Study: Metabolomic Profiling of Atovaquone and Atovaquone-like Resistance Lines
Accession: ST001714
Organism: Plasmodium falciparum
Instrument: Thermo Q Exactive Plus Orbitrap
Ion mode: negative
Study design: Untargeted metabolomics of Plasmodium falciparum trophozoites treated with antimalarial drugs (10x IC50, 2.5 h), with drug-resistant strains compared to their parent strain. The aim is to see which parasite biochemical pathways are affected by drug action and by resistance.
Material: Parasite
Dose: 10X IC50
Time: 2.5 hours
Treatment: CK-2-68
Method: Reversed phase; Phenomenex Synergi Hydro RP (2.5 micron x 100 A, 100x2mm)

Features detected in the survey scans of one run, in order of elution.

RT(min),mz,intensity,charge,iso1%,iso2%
12.97,468.247,1.5e5,1,22,-
12.97,259.211,9.9e4,-,-,-
12.98,189.041,2.3e5,-,-,-
13.00,360.049,1.5e5,-,-,-
13.01,296.184,3.1e5,-,-,-
13.01,286.239,2.1e5,1,18,-
13.01,408.109,1.9e5,1,14,-
13.01,147.030,1.9e5,-,-,-
13.02,154.087,4.6e5,1,9,-
13.02,171.066,4.3e5,1,9,-
13.02,316.152,1.8e5,1,14,-
13.02,141.056,1.8e5,-,-,-
13.02,203.093,9.8e4,-,-,-
13.03,373.173,1.9e5,1,18,-
13.04,376.044,1.2e5,-,-,-
13.06,265.083,6.3e5,1,16,-
13.06,364.083,3.7e5,1,13,-
13.06,197.080,3.3e5,1,8,-
13.06,130.051,2.0e5,-,-,-
13.06,232.119,1.9e5,1,12,-
13.07,251.051,3.0e5,-,-,-
13.07,244.155,2.5e5,-,-,-
13.07,473.135,2.3e5,1,19,-
13.07,310.200,1.6e5,1,17,-
13.07,155.033,1.5e5,-,-,-
13.07,387.323,1.4e5,-,-,-
13.07,290.214,1.4e5,1,15,-
13.07,240.124,1.0e5,-,-,-
13.07,470.226,9.0e4,-,-,-
13.08,194.095,2.1e5,-,-,-
13.08,273.066,1.4e5,-,-,-
13.09,168.067,2.1e5,-,-,-
13.09,280.132,1.7e5,-,-,-
13.12,129.092,2.3e5,-,-,-
13.13,151.061,2.6e5,-,-,-
13.13,266.213,1.3e5,1,19,-
13.13,165.056,9.8e4,-,-,-
13.13,305.023,9.3e4,-,-,-
13.14,223.020,4.8e5,-,-,-
13.14,299.006,3.3e5,1,10,-
13.14,202.988,2.1e5,-,-,-
13.15,274.166,5.0e5,-,-,-
13.15,219.124,3.1e5,1,13,-
13.15,242.213,3.0e5,1,15,-
13.15,128.018,2.8e5,-,-,-
13.15,327.038,2.0e5,-,-,-
13.15,204.124,1.7e5,-,-,-
13.15,250.122,1.2e5,-,-,-
13.15,181.098,9.9e4,-,-,-
13.15,413.205,9.1e4,-,-,-
13.15,178.973,9.1e4,-,-,-
13.20,141.056,4.2e5,-,-,-
13.20,417.163,3.7e5,1,14,-
13.22,157.051,3.0e5,1,7,-
13.22,270.171,9.9e4,-,-,-
13.24,272.993,1.4e5,-,-,-
13.24,427.130,9.1e4,-,-,-
13.24,273.073,9.1e4,-,-,-
13.25,231.015,6.7e5,1,11,-
13.25,197.007,5.8e5,1,8,-
13.25,252.997,1.8e5,-,-,-
13.26,139.040,3.8e5,1,8,-
13.26,201.041,2.2e5,1,9,-
13.27,386.016,2.2e5,-,-,-
13.27,643.118,9.7e4,1,24,-
13.28,199.007,2.1e5,-,-,-
13.28,186.077,1.8e5,-,-,-
13.28,228.052,1.6e5,1,15,-
13.28,215.056,1.1e5,-,-,-
13.29,296.999,4.6e5,1,8,-
13.32,443.125,6.4e5,1,14,-
13.32,272.223,1.5e5,-,-,-
13.32,142.087,9.0e4,-,-,-
13.33,429.021,2.6e5,1,10,-
13.33,213.075,1.8e5,-,-,-
13.35,142.051,1.4e5,-,-,-
13.36,248.078,2.5e5,1,12,-
13.37,246.017,3.4e5,1,9,-
13.37,435.119,2.2e5,1,17,-
13.37,247.074,1.7e5,-,-,-
13.38,138.971,3.9e5,-,-,-
13.38,248.023,3.2e5,1,12,-
13.38,626.053,1.0e5,-,-,-
13.39,273.002,1.6e5,-,-,-
13.40,587.030,6.0e5,1,16,5
13.40,189.077,2.9e5,-,-,-
13.41,206.968,3.8e5,-,-,-
13.41,370.055,1.2e5,-,-,-
13.41,461.011,1.1e5,-,-,-
13.42,274.981,6.0e5,1,7,-
13.42,360.971,4.4e5,1,7,-
13.42,297.918,2.8e5,-,-,-
13.42,751.042,2.4e5,1,18,-
13.42,905.045,1.5e5,1,32,-
13.42,232.984,1.5e5,-,-,-
13.42,112.040,1.3e5,-,-,-
13.42,211.981,1.2e5,-,-,-
13.43,210.982,3.1e5,-,-,-
13.43,524.982,3.1e5,1,13,-
13.43,282.953,2.3e5,-,-,-
13.43,177.040,2.0e5,-,-,-
13.43,678.986,1.4e5,-,-,-
13.43,182.997,1.0e5,-,-,-
13.44,202.036,6.0e5,1,9,-
13.44,212.978,4.5e5,-,-,-
13.44,161.009,1.6e5,-,-,-
13.45,628.057,1.9e5,1,19,-
13.46,437.168,6.7e5,1,19,-
13.46,308.978,5.8e5,1,5,-
13.46,129.056,3.0e5,-,-,-
13.46,333.111,3.0e5,1,17,32
13.46,186.114,2.3e5,-,-,-
13.46,343.140,1.2e5,-,-,-
13.46,168.981,1.1e5,-,-,-
13.46,418.040,1.0e5,-,-,-
13.46,423.153,9.7e4,-,-,-
13.46,390.116,9.3e4,-,-,-
13.48,928.062,9.5e4,1,33,-
13.49,214.036,2.0e5,-,-,-
13.49,169.050,1.2e5,-,-,-
13.49,161.894,9.9e4,-,-,-
13.49,164.895,9.4e4,-,-,-
13.50,380.016,1.9e5,-,-,-
13.50,620.020,1.6e5,1,19,-
13.50,159.894,1.6e5,-,-,-
13.50,198.077,1.4e5,-,-,-
13.50,164.889,1.4e5,-,-,-
13.50,175.025,1.3e5,-,-,-
13.50,241.012,1.2e5,-,-,-
13.50,619.997,1.0e5,-,-,-
13.50,173.909,9.2e4,-,-,-
13.51,156.895,1.5e5,-,-,-
13.51,125.061,1.2e5,-,-,-
13.52,764.051,3.4e5,1,22,-
13.52,198.992,2.9e5,-,-,-
13.52,162.893,2.4e5,-,-,-
13.52,259.057,2.0e5,-,-,-
13.52,160.893,1.6e5,-,-,-
13.52,176.909,1.4e5,-,-,-
13.52,302.045,1.3e5,-,-,-
13.52,204.904,1.2e5,-,-,-
13.52,367.019,1.1e5,-,-,-
13.52,162.888,1.0e5,-,-,-
13.52,174.908,9.1e4,-,-,-
13.53,129.092,5.2e5,1,7,-
13.53,188.093,9.9e4,-,-,-
13.54,289.068,4.1e5,1,11,-
13.54,454.231,3.1e5,1,20,-
13.56,250.973,3.4e5,-,-,-
13.56,203.056,3.1e5,1,10,-
13.56,630.275,2.5e5,1,31,-
13.56,416.060,1.4e5,-,-,-
13.56,597.147,1.2e5,-,-,-
13.56,161.890,1.0e5,-,-,-
13.57,320.052,5.7e5,1,9,-
13.57,588.075,5.6e5,1,19,-
13.57,228.052,4.9e5,1,9,-
13.57,173.009,3.5e5,-,-,-
13.57,219.563,3.3e5,2,26,-
13.57,169.087,2.2e5,-,-,-
13.57,263.009,1.6e5,-,-,-
13.57,197.043,1.3e5,-,-,-
13.57,545.139,1.1e5,-,-,-
13.57,224.129,9.8e4,-,-,-
13.57,205.072,9.6e4,-,-,-
13.57,158.893,9.1e4,-,-,-
13.59,418.006,1.2e5,-,-,-
13.60,136.077,3.5e5,-,-,-
13.63,344.030,7.1e5,1,9,-
13.63,396.037,5.9e5,1,9,-
13.63,414.045,2.9e5,1,14,-
13.63,266.958,2.3e5,-,-,-
13.64,202.109,4.3e5,1,11,-
13.64,539.985,3.4e5,1,10,-
13.64,282.953,2.4e5,-,-,-
13.64,165.019,2.0e5,-,-,-
13.64,840.037,1.3e5,1,23,-
13.64,761.054,9.0e4,-,-,-
13.65,500.963,2.0e5,-,-,-
13.65,337.105,1.5e5,-,-,-
13.65,401.051,1.2e5,-,-,-
13.66,436.957,3.3e5,-,-,-
13.66,348.185,2.2e5,1,20,-
13.66,120.994,1.8e5,-,-,-
13.67,178.963,5.6e5,-,-,-
13.67,140.967,3.6e5,-,-,-
13.67,196.885,3.3e5,-,-,-
13.67,254.949,2.5e5,-,-,-
13.67,176.926,2.3e5,-,-,-
13.67,334.958,1.6e5,-,-,-
13.67,292.896,1.6e5,-,-,-
13.67,142.963,1.4e5,-,-,-
13.67,195.927,1.3e5,-,-,-
13.67,145.014,1.3e5,-,-,-
13.67,332.190,9.8e4,-,-,-
13.68,314.877,2.1e5,-,-,-
13.68,218.905,1.1e5,-,-,-
13.68,139.971,9.7e4,-,-,-
13.68,336.859,9.6e4,-,-,-
13.68,229.002,9.3e4,-,-,-
13.68,256.971,9.0e4,-,-,-
13.69,402.046,5.3e5,1,8,-
13.69,141.056,3.8e5,1,10,-
13.69,273.073,1.7e5,-,-,-
13.69,259.839,1.6e5,-,-,-
13.69,479.040,1.5e5,-,-,-
13.69,415.067,1.4e5,-,-,-
13.69,153.056,9.6e4,-,-,-
13.70,266.900,1.9e5,-,-,-
13.70,284.223,1.3e5,-,-,-
13.72,317.099,2.6e5,1,12,-
13.72,200.986,1.3e5,-,-,-
13.72,200.945,1.2e5,-,-,-
13.74,208.062,4.1e5,1,11,-
13.75,558.065,4.0e5,1,16,-
13.75,411.083,2.6e5,1,11,-
13.75,334.072,1.0e5,-,-,-
13.75,279.106,9.6e4,-,-,-
13.76,299.234,4.6e5,-,-,-
13.76,191.093,3.7e5,-,-,-
13.76,215.093,2.0e5,-,-,-
13.76,174.114,1.9e5,-,-,-
13.76,138.056,1.4e5,-,-,-
13.76,255.085,1.3e5,-,-,-
13.77,199.098,2.1e5,-,-,-
13.78,168.981,1.5e5,-,-,-
13.79,289.068,4.8e5,1,11,-
13.79,296.184,4.4e5,1,16,-
13.79,185.082,3.6e5,1,10,-
13.79,156.067,3.3e5,-,-,-
13.79,276.199,2.9e5,1,15,12
13.79,373.308,2.7e5,1,25,-
13.79,163.040,1.5e5,-,-,-
13.79,372.171,1.0e5,-,-,-
13.79,257.101,9.5e4,-,-,-
13.80,237.075,2.4e5,1,12,-
13.81,251.051,1.3e5,-,-,-
13.81,197.080,1.1e5,-,-,-
13.81,547.957,9.2e4,-,-,-
13.84,213.075,1.5e5,-,-,-
13.84,363.120,1.4e5,1,24,-
13.84,211.098,1.3e5,-,-,-
13.84,287.089,9.0e4,-,-,-
13.85,189.094,2.5e5,-,-,-
13.86,298.970,3.5e5,1,6,-
13.86,304.213,2.2e5,-,-,-
13.86,374.956,1.9e5,-,-,-
13.86,274.057,1.8e5,-,-,-
13.86,285.073,1.0e5,-,-,-
13.86,152.039,9.1e4,-,-,-
13.87,196.976,3.9e5,-,-,-
13.87,401.051,2.1e5,1,16,-
13.88,138.985,3.1e5,-,-,-
13.88,554.984,1.3e5,-,-,-
13.89,523.990,6.2e5,1,14,-
13.89,191.090,4.1e5,-,-,-
13.89,291.181,3.7e5,1,15,-
13.89,290.198,1.6e5,1,17,-
13.89,303.077,1.2e5,-,-,-
13.89,190.093,1.0e5,-,-,-
13.89,726.001,9.9e4,-,-,-
13.89,376.914,9.6e4,-,-,-
13.90,508.025,2.6e5,1,17,-
13.90,313.163,1.8e5,-,-,-
13.90,313.130,1.7e5,1,20,-
13.90,875.035,1.6e5,-,-,-
13.90,273.109,1.6e5,-,-,-
13.90,115.076,1.1e5,-,-,-
13.91,427.020,2.8e5,-,-,-
13.92,248.023,4.3e5,1,9,-
13.92,161.046,1.6e5,-,-,-
13.92,145.105,9.6e4,-,-,-
13.93,242.960,1.6e5,-,-,-
13.93,849.118,9.0e4,-,-,-
13.94,355.261,6.5e5,1,19,-
13.95,401.016,2.5e5,1,15,-
13.96,378.098,3.8e5,1,14,-
13.96,260.150,3.7e5,1,15,-
13.97,200.129,2.6e5,-,-,-
13.97,444.070,1.5e5,-,-,-
13.97,199.061,1.4e5,-,-,-
13.98,306.048,2.4e5,-,-,-
13.98,391.310,1.6e5,-,-,-
13.99,415.355,4.6e5,1,27,-
14.01,377.136,3.2e5,1,18,-
14.01,664.118,2.1e5,1,24,-
14.01,157.051,1.8e5,-,-,-
14.03,199.098,1.5e5,-,-,-
14.04,205.072,2.0e5,-,-,-
14.04,233.103,1.4e5,-,-,-
14.04,144.046,1.4e5,-,-,-
14.04,327.027,1.1e5,-,-,-
14.06,316.249,1.1e5,1,22,-
14.07,327.038,1.1e5,-,-,-
14.08,158.082,5.9e5,1,8,-
14.08,182.989,3.8e5,-,-,-
14.08,188.982,3.3e5,-,-,-
14.08,299.006,3.0e5,-,-,-
14.08,185.043,1.8e5,-,-,-
14.08,305.024,1.1e5,-,-,-
14.09,272.114,5.4e5,1,12,-
14.09,127.001,4.0e5,-,-,-
14.09,233.103,1.6e5,1,15,-
14.10,305.081,1.7e5,-,-,-
14.11,228.124,4.5e5,1,12,-
14.11,211.098,2.2e5,1,15,-
14.12,410.028,6.2e5,1,10,-
14.12,268.119,5.4e5,1,16,-
14.12,215.177,3.8e5,-,-,-
14.12,272.223,1.7e5,-,-,-
14.13,319.097,1.2e5,-,-,-
14.14,348.257,1.1e5,-,-,-
14.15,224.057,2.3e5,-,-,-
14.15,368.242,2.3e5,1,19,-
14.15,322.216,1.2e5,-,-,-
14.17,212.166,2.2e5,1,15,-
14.17,198.077,1.6e5,-,-,-
14.18,223.020,4.9e5,-,-,-
14.18,329.281,1.8e5,1,19,-
14.18,233.103,1.3e5,-,-,-
14.18,170.052,1.1e5,-,-,-
14.18,153.016,1.1e5,-,-,-
14.18,197.080,1.0e5,-,-,-
14.18,368.154,1.0e5,-,-,-
14.18,200.093,9.8e4,-,-,-
14.18,264.137,9.7e4,-,-,-
14.18,179.083,9.2e4,-,-,-
14.19,129.056,7.1e5,1,7,-
14.19,237.075,3.1e5,1,11,-
14.19,251.051,2.3e5,-,-,-
14.19,261.096,1.1e5,-,-,-
14.19,726.242,1.1e5,1,29,-
14.19,155.033,1.0e5,-,-,-
14.19,211.059,9.3e4,-,-,-
14.19,363.022,8.9e4,-,-,-
14.21,362.617,2.1e5,2,32,-
14.23,259.166,1.9e5,1,15,-
14.24,170.119,4.0e5,1,10,-
14.24,391.209,1.6e5,1,18,-
14.25,226.145,5.2e5,1,14,-
14.28,462.067,3.6e5,1,19,-
14.28,217.072,2.4e5,1,12,-
14.28,251.112,1.6e5,-,-,-
14.29,230.530,1.8e5,-,-,-
14.29,457.603,1.5e5,2,32,-
14.29,188.093,1.3e5,-,-,-
14.30,327.027,2.4e5,-,-,-
14.32,224.057,4.7e5,1,11,-
14.32,445.033,1.3e5,-,-,-
14.33,187.061,2.2e5,-,-,-
14.33,286.166,1.1e5,-,-,-
14.34,232.155,4.1e5,1,12,-
14.34,280.132,1.0e5,-,-,-
14.34,418.031,8.9e4,-,-,-
14.35,194.046,9.6e4,-,-,-
14.36,342.045,7.0e5,1,12,-
14.36,136.077,4.2e5,1,11,-
14.36,718.306,2.4e5,1,33,-
14.36,240.051,1.1e5,-,-,-
14.37,138.020,1.8e5,-,-,-
14.38,373.150,2.4e5,1,21,-
14.38,349.106,1.0e5,-,-,-
14.39,163.061,5.7e5,1,8,-
14.39,443.229,5.5e5,1,22,-
14.39,313.130,5.0e5,1,16,-
14.39,419.171,4.9e5,1,24,-
14.39,439.159,3.9e5,-,-,-
14.39,401.182,3.7e5,1,20,-
14.39,123.618,3.6e5,-,-,-
14.39,512.323,3.5e5,1,31,-
14.39,401.339,2.7e5,-,-,-
14.39,336.112,2.4e5,-,-,-
14.39,244.155,2.1e5,1,13,-
14.39,304.177,1.9e5,-,-,-
14.39,300.182,1.7e5,-,-,-
14.39,453.213,1.6e5,1,26,-
14.39,584.381,1.6e5,-,-,-
14.39,203.033,1.1e5,-,-,-
14.39,387.166,1.1e5,-,-,-
14.39,655.298,1.0e5,1,36,-
14.39,149.061,1.0e5,-,-,-
14.39,179.471,9.8e4,-,-,-
14.40,209.138,1.9e5,-,-,-
14.40,323.131,1.8e5,-,-,-
14.40,427.197,1.3e5,1,24,-
14.41,603.262,2.1e5,-,-,-
14.41,595.276,1.4e5,1,39,-
14.41,169.062,1.3e5,-,-,-
14.42,397.060,1.7e5,-,-,-
14.43,369.590,2.3e5,-,-,-
14.43,301.213,9.8e4,-,-,-
14.43,164.035,9.1e4,-,-,-
14.44,169.087,2.3e5,-,-,-
14.44,159.081,2.2e5,-,-,-
14.44,302.161,1.8e5,-,-,-
14.44,202.109,1.4e5,-,-,-
14.44,282.208,9.5e4,-,-,-
14.45,131.071,3.8e5,-,-,-
14.45,368.245,1.3e5,-,-,-
14.45,204.113,9.6e4,-,-,-
